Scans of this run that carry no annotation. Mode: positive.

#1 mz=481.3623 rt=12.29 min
181.077/44,
209.077/47,
211.070/52,
236.035/51,
237.105/47,
249.113/59,
268.083/47,
295.149/52,
379.330/45,
479.257/66,
481.364/999

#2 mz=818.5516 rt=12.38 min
262.253/150,
280.264/194,
299.257/999,
300.260/151,
360.226/118,
404.315/87,
422.326/201,
423.327/40,
434.268/64,
435.265/43,
437.200/42,
640.476/62,
658.478/226,
659.473/98,
816.573/45

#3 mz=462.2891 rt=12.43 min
137.095/68,
164.083/127,
165.091/999,
166.095/193,
205.122/95,
401.265/79,
414.349/83

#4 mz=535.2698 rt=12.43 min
123.040/27,
184.076/20,
207.102/20,
281.046/23,
282.276/42,
299.064/40,
434.198/24,
435.261/77,
447.207/41,
448.215/33,
448.260/21,
463.279/40,
506.230/26,
507.277/128,
508.267/36,
508.289/42,
533.405/46,
535.270/999

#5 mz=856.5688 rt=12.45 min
163.068/60,
180.106/53,
225.040/76,
262.255/161,
280.257/120,
337.274/999,
338.276/167,
360.229/267,
361.232/92,
404.313/93,
422.326/276,
434.268/89,
437.199/58,
445.295/68,
678.482/157,
679.475/51,
696.501/279,
697.493/121

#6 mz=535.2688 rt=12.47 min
221.080/25,
421.180/35,
434.234/32,
435.253/107,
436.257/30,
447.214/41,
447.259/24,
449.245/28,
463.283/35,
464.307/28,
506.231/41,
507.276/87,
508.238/31,
508.273/49,
509.293/41,
510.300/29,
533.278/37,
535.270/999

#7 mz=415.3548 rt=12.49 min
135.084/42,
151.075/999,
152.078/109,
161.133/51,
177.092/97,
191.107/324,
205.124/83,
255.210/41,
273.222/50

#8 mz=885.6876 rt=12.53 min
454.342/999,
455.346/414,
492.311/50,
885.687/142

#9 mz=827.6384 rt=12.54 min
123.041/45,
145.097/65,
213.170/56,
221.156/56,
253.106/43,
254.202/42,
255.209/47,
357.277/95,
381.311/66,
399.326/999,
400.330/329,
445.284/128,
446.298/89,
447.297/40

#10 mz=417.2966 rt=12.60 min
123.080/74,
147.117/40,
151.075/999,
152.078/132,
161.133/164,
177.091/53,
191.107/206,
255.212/124,
273.222/158

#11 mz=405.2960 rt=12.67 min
95.049/69,
113.058/116,
125.020/199,
126.965/50,
159.114/74,
170.154/50,
187.115/57,
191.180/62,
197.049/55,
237.116/52,
261.138/51,
283.272/54,
323.289/97,
378.283/52,
403.284/99,
405.300/999

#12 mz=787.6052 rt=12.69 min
184.073/167,
405.297/999,
406.300/234,
423.306/43

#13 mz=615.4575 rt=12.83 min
138.053/64,
147.115/63,
161.136/115,
214.889/62,
263.129/59,
265.261/58,
274.276/68,
295.146/62,
317.211/75,
334.164/78,
335.216/522,
336.224/61,
337.252/110,
339.250/61,
384.328/61,
613.366/104,
613.445/113,
615.461/999

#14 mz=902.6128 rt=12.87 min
201.163/71,
236.093/69,
339.269/167,
340.275/59,
357.284/117,
492.310/999,
493.313/358,
494.317/95

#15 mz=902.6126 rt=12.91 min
236.092/40,
321.260/43,
339.268/121,
357.277/143,
358.280/44,
492.311/999,
493.314/315,
494.318/61

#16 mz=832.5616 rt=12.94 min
262.254/139,
263.256/56,
280.266/130,
313.273/999,
314.278/157,
339.286/46,
360.231/149,
404.315/108,
422.328/185,
423.332/64,
434.268/43,
449.326/180,
520.299/47,
654.489/118,
672.495/298,
673.502/60,
832.570/69

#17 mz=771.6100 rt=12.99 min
357.277/316,
358.283/241,
359.286/54,
385.271/999,
386.273/191,
387.277/47,
409.329/223,
410.331/70,
769.519/69

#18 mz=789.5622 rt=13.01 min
184.073/999,
185.074/51,
295.151/70,
381.192/56,
397.272/62,
403.279/126,
409.325/50,
415.282/58,
771.568/44,
787.545/48,
789.564/870

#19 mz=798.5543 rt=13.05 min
184.069/117,
185.080/41,
197.076/40,
312.285/163,
362.299/64,
520.503/136,
538.520/999,
539.520/336,
540.517/57,
795.551/58

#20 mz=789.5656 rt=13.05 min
184.074/999,
185.074/85,
787.541/46,
789.564/289

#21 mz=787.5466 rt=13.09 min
184.073/999,
185.077/68,
787.553/258

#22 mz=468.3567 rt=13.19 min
160.077/74,
181.081/40,
186.067/203,
187.066/72,
209.080/66,
221.047/37,
265.108/39,
305.280/143,
306.282/95,
316.956/45,
325.166/41,
468.357/999

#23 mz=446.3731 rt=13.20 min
137.095/47,
164.084/308,
165.091/999,
166.094/116,
191.106/62,
203.106/49,
205.122/166,
428.364/339,
429.367/108

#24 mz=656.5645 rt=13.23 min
133.100/58,
175.149/42,
218.103/40,
282.278/579,
283.278/55,
297.133/57,
360.297/40,
362.295/50,
639.520/73,
656.560/999

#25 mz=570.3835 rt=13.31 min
134.043/41,
182.049/999,
183.051/111,
184.046/67,
194.049/259,
196.066/338,
250.111/317,
283.270/42,
284.053/69,
302.063/140,
303.076/60,
405.333/58,
502.323/193,
503.326/72,
514.318/204,
568.409/46,
570.381/262

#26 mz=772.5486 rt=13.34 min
142.085/50,
313.274/213,
314.277/67,
362.305/999,
363.309/206,
380.317/42,
772.547/52

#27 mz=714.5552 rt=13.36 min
250.253/178,
262.252/999,
263.250/251,
264.267/61,
272.259/48,
280.260/81,
414.298/53,
417.263/102,
516.478/139,
517.478/70,
518.490/63,
534.491/107,
535.489/42

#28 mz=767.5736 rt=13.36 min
135.118/43,
161.133/54,
189.160/48,
215.179/49,
221.155/45,
243.206/45,
309.260/116,
321.252/47,
339.269/40,
355.264/158,
357.278/999,
358.280/123,
373.273/146,
374.286/41,
375.282/52,
391.286/65

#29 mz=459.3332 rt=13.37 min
108.045/54,
144.081/999,
145.089/57,
179.111/66,
197.075/56,
224.094/367,
225.100/71,
237.088/74,
292.086/55,
339.283/56,
351.242/68,
357.146/55,
399.774/57,
459.336/170

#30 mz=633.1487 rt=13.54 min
223.064/31,
224.065/54,
225.059/79,
226.037/36,
257.227/30,
266.990/31,
268.001/31,
281.051/36,
285.011/39,
287.007/63,
299.063/47,
300.065/48,
355.072/36,
356.066/72,
357.065/141,
358.069/39,
432.091/31,
633.151/999

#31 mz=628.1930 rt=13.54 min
149.046/97,
223.062/754,
224.065/146,
225.044/473,
266.999/172,
281.050/244,
285.012/645,
286.010/111,
299.061/737,
300.064/214,
301.058/126,
341.019/95,
355.068/999,
356.072/415,
357.069/217,
359.030/330,
371.104/214,
429.089/122

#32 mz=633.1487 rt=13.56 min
223.063/68,
224.068/34,
225.057/40,
226.046/30,
227.041/39,
285.010/43,
287.008/82,
299.061/43,
300.063/32,
301.059/48,
355.073/65,
356.069/56,
357.067/117,
358.065/51,
359.033/34,
360.031/29,
361.028/35,
633.151/999

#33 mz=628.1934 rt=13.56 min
223.063/474,
224.064/131,
225.044/312,
267.000/121,
281.052/120,
285.010/480,
286.009/138,
299.061/665,
300.061/149,
301.059/70,
341.020/72,
355.070/999,
356.070/328,
357.069/151,
359.027/263,
360.031/81,
371.101/131,
429.090/69

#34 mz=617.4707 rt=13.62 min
195.100/89,
226.216/83,
289.942/92,
335.219/979,
336.215/157,
337.233/126,
338.240/84,
339.251/206,
393.973/204,
413.971/109,
455.986/239,
476.002/132,
477.986/395,
540.004/589,
558.033/115,
615.367/82,
615.441/140,
617.477/999

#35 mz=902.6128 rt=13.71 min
321.257/42,
339.270/115,
357.241/41,
357.276/91,
358.288/46,
492.309/999,
493.315/257,
494.313/83,
510.333/66,
866.577/68

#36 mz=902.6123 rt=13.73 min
321.254/64,
339.267/138,
357.280/72,
492.310/999,
493.314/316,
494.315/42,
510.330/46

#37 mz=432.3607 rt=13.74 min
135.080/70,
151.075/162,
152.082/131,
163.113/56,
164.083/290,
165.088/59,
189.091/196,
191.106/999,
192.109/106,
203.111/55,
205.119/55

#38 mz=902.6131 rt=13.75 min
321.256/43,
339.268/138,
357.279/88,
492.310/999,
493.314/339,
494.317/59,
510.321/51

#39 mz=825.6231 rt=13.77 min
287.197/46,
357.277/186,
358.285/49,
395.303/41,
397.309/999,
398.314/316,
399.316/66,
415.314/42

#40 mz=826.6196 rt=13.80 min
123.041/55,
184.072/41,
201.161/52,
241.204/48,
287.203/44,
357.280/183,
379.303/58,
380.304/40,
397.311/999,
398.315/502,
399.324/65

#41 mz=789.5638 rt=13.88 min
184.073/683,
185.077/57,
397.266/40,
415.287/47,
789.562/999

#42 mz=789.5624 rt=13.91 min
184.073/155,
185.078/12,
210.084/6,
357.277/16,
358.283/12,
397.270/53,
398.274/14,
415.282/52,
416.280/17,
787.546/9,
789.562/999

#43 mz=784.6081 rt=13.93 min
184.073/959,
339.275/91,
357.279/999,
358.283/354,
359.287/40

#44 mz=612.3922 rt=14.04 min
134.047/51,
182.049/999,
183.051/51,
194.049/140,
196.065/325,
250.113/393,
251.115/56,
544.333/311,
545.337/110,
556.331/307,
557.332/100,
612.394/332

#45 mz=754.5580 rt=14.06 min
86.097/91,
125.000/77,
178.175/52,
184.072/974,
211.099/58,
211.140/54,
346.165/54,
361.231/61,
362.298/103,
454.299/129,
509.119/60,
510.306/54,
643.503/60,
679.524/79,
751.503/96,
752.337/62,
752.566/91,
754.563/999

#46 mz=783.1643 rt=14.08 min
109.102/43,
184.073/999,
185.081/50,
339.264/45,
355.071/43,
357.276/68,
464.283/174,
783.168/277

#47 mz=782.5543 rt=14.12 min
126.022/42,
141.132/40,
155.099/51,
184.073/999,
185.075/82,
201.165/121,
208.064/91,
257.159/51,
339.274/89,
357.270/54,
464.283/345,
465.284/147,
780.543/45

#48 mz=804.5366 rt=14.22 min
148.003/414,
184.071/343,
287.234/54,
293.171/74,
299.149/60,
313.273/56,
339.179/73,
339.268/82,
341.277/63,
361.257/109,
406.334/54,
486.262/999,
487.266/316,
488.257/124,
504.277/378,
505.280/182,
679.529/123,
680.547/60

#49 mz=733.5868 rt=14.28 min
135.118/105,
158.081/100,
161.130/80,
175.149/77,
203.143/88,
211.146/83,
215.179/183,
229.157/122,
243.211/71,
252.160/80,
257.188/71,
321.254/193,
337.250/66,
339.267/508,
340.267/107,
412.290/68,
414.301/999,
415.302/311

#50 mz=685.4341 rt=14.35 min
113.003/55,
135.119/55,
155.035/59,
192.988/50,
193.070/50,
201.130/52,
279.122/52,
325.169/71,
338.155/50,
571.468/70,
575.507/101,
576.504/60,
667.470/62,
682.581/54,
683.529/108,
685.442/999

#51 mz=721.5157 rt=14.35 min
123.042/639,
147.112/693,
157.062/526,
195.000/713,
253.098/599,
255.215/593,
319.146/580,
357.230/673,
390.346/540,
551.320/659,
593.447/526,
609.435/526,
689.352/526,
718.524/852,
719.456/999,
719.538/533

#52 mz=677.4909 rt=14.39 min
91.052/38,
123.116/45,
184.048/47,
184.075/341,
235.138/34,
237.105/29,
237.987/35,
254.115/30,
308.282/43,
309.291/37,
359.220/38,
361.227/34,
393.268/51,
675.401/29,
675.523/59,
677.496/999

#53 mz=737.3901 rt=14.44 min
286.029/148,
306.277/151,
318.053/101,
342.233/41,
342.279/999,
343.285/277,
346.087/83,
348.082/56,
705.369/293,
706.369/153,
707.361/112,
735.546/114

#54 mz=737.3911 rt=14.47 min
122.057/52,
286.029/210,
287.028/60,
288.025/68,
306.277/78,
318.048/191,
319.060/46,
320.048/59,
342.278/999,
343.276/200,
344.288/62,
346.079/84,
705.367/239,
706.378/135,
707.369/100,
735.535/47

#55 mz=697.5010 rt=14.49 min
123.115/58,
149.132/53,
159.113/50,
252.268/125,
264.268/744,
265.270/67,
279.239/48,
282.279/123,
301.209/48,
401.267/984,
402.272/169,
403.288/51,
417.261/52,
524.505/80,
525.507/69,
695.485/65,
695.529/94,
697.499/999

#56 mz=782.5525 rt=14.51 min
126.020/165,
161.134/57,
177.127/60,
184.073/903,
185.072/79,
203.183/61,
208.066/111,
215.180/97,
229.163/70,
339.267/304,
340.269/94,
354.175/78,
357.288/66,
464.281/999,
465.284/266,
466.283/104,
779.570/64,
782.547/82

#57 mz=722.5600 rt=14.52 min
166.137/316,
177.129/334,
235.093/287,
275.198/316,
301.256/305,
341.271/301,
357.234/487,
495.272/654,
548.539/534,
609.453/734,
638.494/294,
663.459/454,
685.421/999,
720.532/349

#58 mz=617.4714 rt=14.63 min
195.100/399,
221.115/141,
289.948/143,
329.960/143,
331.951/183,
335.219/999,
336.218/123,
393.966/351,
413.985/172,
415.978/186,
455.988/375,
457.981/172,
475.995/165,
477.986/454,
540.013/917,
558.013/290,
615.455/240,
617.478/195

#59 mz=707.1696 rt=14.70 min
167.049/44,
223.060/96,
224.063/44,
225.063/67,
281.047/45,
287.003/47,
299.064/125,
355.072/117,
357.061/83,
359.024/48,
361.026/93,
495.261/68,
534.521/56,
551.327/87,
552.339/47,
607.396/50,
608.390/45,
707.167/999

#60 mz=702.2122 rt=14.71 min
149.047/100,
223.065/531,
224.063/99,
225.043/133,
266.998/109,
281.049/105,
285.009/467,
297.083/93,
299.063/617,
355.069/999,
356.069/347,
357.069/170,
359.029/445,
360.030/189,
361.028/131,
371.099/198,
429.089/267,
430.090/92

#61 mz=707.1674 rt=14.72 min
223.064/83,
225.048/32,
285.011/59,
286.010/35,
287.008/45,
299.063/58,
300.064/50,
301.061/56,
355.069/71,
356.068/68,
357.067/146,
358.066/56,
359.025/46,
360.029/47,
361.026/63,
373.096/28,
431.086/31,
707.169/999

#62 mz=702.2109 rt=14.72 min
167.055/85,
223.063/417,
224.065/77,
225.043/226,
281.050/129,
285.010/309,
297.081/78,
299.061/476,
300.064/110,
341.017/136,
355.070/999,
356.070/280,
357.067/170,
359.027/418,
360.028/126,
371.100/176,
429.087/210,
430.090/91

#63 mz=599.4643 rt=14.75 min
105.067/48,
164.922/54,
253.137/54,
267.120/67,
279.177/60,
281.243/78,
299.255/55,
303.213/60,
311.213/51,
312.324/68,
319.223/260,
320.224/110,
543.251/50,
555.876/48,
558.013/87,
596.138/47,
596.604/54,
599.469/999

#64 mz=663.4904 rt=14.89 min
334.236/88,
357.278/107,
360.254/117,
383.137/165,
421.267/144,
439.204/261,
440.206/104,
474.466/94,
495.263/808,
496.270/260,
551.322/321,
552.331/213,
576.456/107,
577.462/89,
607.392/166,
660.529/96,
661.523/131,
663.494/999

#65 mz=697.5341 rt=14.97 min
121.099/68,
187.145/54,
196.100/60,
313.202/58,
321.239/83,
323.255/315,
324.259/64,
341.284/56,
397.274/299,
398.271/92,
401.264/321,
414.301/77,
415.211/66,
415.245/374,
419.274/97,
695.431/61,
695.517/374,
697.541/999

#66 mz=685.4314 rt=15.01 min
99.046/23,
139.117/26,
233.067/24,
387.250/40,
413.250/25,
575.490/34,
655.461/89,
656.469/28,
683.450/34,
683.539/37,
685.438/999

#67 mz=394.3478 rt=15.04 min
107.089/48,
134.096/231,
139.078/46,
173.135/65,
223.093/52,
322.251/85,
323.262/75,
335.183/72,
394.345/999

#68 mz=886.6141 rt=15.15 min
123.116/56,
175.151/42,
177.129/52,
318.169/49,
323.275/46,
324.276/40,
341.285/122,
357.278/224,
358.278/46,
492.310/107,
494.327/999,
495.328/267,
496.329/53,
850.578/52,
850.623/60

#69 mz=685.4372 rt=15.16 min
121.051/13,
163.075/13,
167.067/10,
169.027/9,
261.134/9,
277.070/9,
315.183/10,
347.252/11,
573.483/22,
669.509/9,
683.411/10,
685.435/999

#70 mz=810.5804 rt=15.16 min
96.089/55,
161.133/50,
165.048/48,
184.074/317,
192.067/85,
215.177/65,
227.177/53,
229.165/59,
229.197/55,
235.101/49,
321.264/72,
339.267/189,
340.275/115,
356.184/50,
410.232/65,
492.310/999,
493.312/274,
552.536/59

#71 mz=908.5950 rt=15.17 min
121.063/47,
124.088/75,
137.059/47,
207.099/50,
247.171/60,
248.167/62,
305.986/51,
515.309/56,
516.294/56,
517.309/90,
906.565/90,
908.597/999

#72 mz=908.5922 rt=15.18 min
124.088/74,
246.248/44,
247.170/64,
516.312/113,
867.309/38,
906.599/76,
908.604/999

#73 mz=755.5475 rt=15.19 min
149.135/59,
182.054/140,
184.073/999,
195.058/209,
196.075/78,
209.076/107,
214.043/151,
238.120/49,
322.285/51,
345.163/49,
347.180/375,
349.194/106,
361.204/87,
417.252/48,
418.266/73,
495.260/54,
753.517/142,
755.542/153

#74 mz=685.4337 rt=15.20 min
261.222/5,
685.435/999

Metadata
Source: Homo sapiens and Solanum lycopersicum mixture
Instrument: maXis
Preparation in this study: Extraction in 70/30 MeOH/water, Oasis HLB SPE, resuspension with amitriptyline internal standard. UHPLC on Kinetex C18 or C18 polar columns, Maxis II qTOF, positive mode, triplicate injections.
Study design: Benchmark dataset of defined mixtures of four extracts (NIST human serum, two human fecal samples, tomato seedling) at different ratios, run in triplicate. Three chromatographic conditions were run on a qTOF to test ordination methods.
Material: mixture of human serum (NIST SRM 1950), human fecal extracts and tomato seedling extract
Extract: 70/30 methanol/water, SPE Oasis HLB
Serum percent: 0
Dataset: Gradient benchmark dataset for ordination methods (q-TOF data only)
Accession: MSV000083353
